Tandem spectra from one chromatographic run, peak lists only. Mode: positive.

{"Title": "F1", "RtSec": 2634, "mz": [719.20, 762.50, 775.10, 795.10, 813.30, 814.30, 840.10], "height": [50, 50, 100, 50, 50, 50, 100]}

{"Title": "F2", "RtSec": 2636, "mz": [622.30, 776.80, 795.90, 801.00, 812.40, 812.90, 813.23], "height": [100, 50, 50, 50, 100, 50, 100]}

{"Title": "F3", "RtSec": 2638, "mz": [718.90, 749.00, 776.40, 794.30, 794.60, 795.30, 801.20, 801.80, 812.70, 813.57, 814.40, 814.75, 815.15], "height": [50, 50, 50, 100, 50, 100, 50, 50, 100, 100, 50, 50, 50]}

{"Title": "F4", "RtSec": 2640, "mz": [581.90, 721.00, 747.20, 800.80, 812.25, 812.76, 813.30, 815.70, 820.60, 839.30], "height": [33, 67, 67, 33, 33, 100, 33, 33, 33, 67]}

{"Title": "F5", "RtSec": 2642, "mz": [744.40, 744.70, 761.00, 771.20, 774.50, 776.00, 776.20, 794.60, 795.20, 795.50, 811.40, 812.80, 813.22, 814.30, 952.70, 1022.30], "height": [50, 100, 50, 50, 50, 50, 50, 50, 50, 50, 50, 50, 100, 50, 50, 50]}

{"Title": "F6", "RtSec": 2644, "mz": [722.15, 744.90, 748.60, 775.02, 776.20, 794.40, 795.40, 812.40, 812.70, 813.90, 820.90, 828.10, 934.90, 1024.10], "height": [50, 50, 50, 100, 50, 50, 50, 100, 50, 50, 50, 100, 50, 50]}

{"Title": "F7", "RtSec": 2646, "mz": [636.60, 734.20, 745.40, 774.70, 774.90, 776.20, 787.20, 801.00, 812.80, 813.27, 813.60, 814.06, 814.30, 814.80, 821.00, 823.00], "height": [33, 67, 67, 100, 33, 33, 33, 67, 33, 67, 33, 100, 33, 33, 33, 33]}

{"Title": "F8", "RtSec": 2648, "mz": [662.30, 745.10, 760.90, 771.70, 774.50, 775.20, 776.00, 794.90, 812.30, 812.88, 813.80, 814.10, 814.70, 839.30], "height": [50, 50, 50, 50, 50, 50, 50, 50, 50, 100, 50, 100, 50, 50]}

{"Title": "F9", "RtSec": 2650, "mz": [718.90, 719.20, 744.40, 745.10, 746.60, 775.20, 775.90, 776.10, 788.90, 794.90, 812.70, 812.90, 813.20, 814.00, 814.40, 814.70, 820.60, 838.80], "height": [50, 25, 25, 50, 50, 25, 25, 50, 25, 25, 50, 100, 25, 25, 25, 25, 25, 25]}

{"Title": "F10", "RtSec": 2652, "mz": [719.10, 746.10, 749.00, 749.30, 775.10, 775.50, 777.80, 801.70, 811.80, 812.58, 813.05, 813.30, 813.83, 814.20, 829.10], "height": [50, 50, 50, 50, 50, 100, 100, 50, 50, 100, 50, 50, 100, 50, 50]}

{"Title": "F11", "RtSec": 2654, "mz": [719.00, 721.10, 746.00, 748.90, 773.80, 774.90, 775.20, 775.40, 775.60, 777.00, 777.20, 812.20, 812.80, 813.07, 816.10, 1100.30], "height": [50, 50, 50, 50, 50, 50, 50, 50, 100, 50, 100, 50, 100, 100, 50, 50]}

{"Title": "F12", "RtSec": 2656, "mz": [719.00, 719.50, 744.80, 745.10, 746.10, 748.50, 760.00, 774.20, 774.90, 775.25, 775.60, 776.17, 787.50, 797.40, 812.45, 813.10, 814.10, 814.80], "height": [50, 50, 50, 50, 50, 50, 100, 50, 50, 50, 50, 100, 50, 100, 50, 50, 100, 50]}

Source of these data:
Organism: Homo sapiens
MS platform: ABI Sciex 4000 QTrap
Preparation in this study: Bligh and Dyer lipid extraction from 50 µg cell protein with PC and PE internal standards; reversed-phase C18 ( Acquity BEH) LC on ABI Sciex 4000 QTrap with neutral loss, precursor ion scan and MRM.
Sample: method: reversed phase, PC detection; material: cultured human fibroblasts; chromatography: Reversed phase; Aquity BEH C18 (150 × 1.0 mm, 1.7 μm)
Data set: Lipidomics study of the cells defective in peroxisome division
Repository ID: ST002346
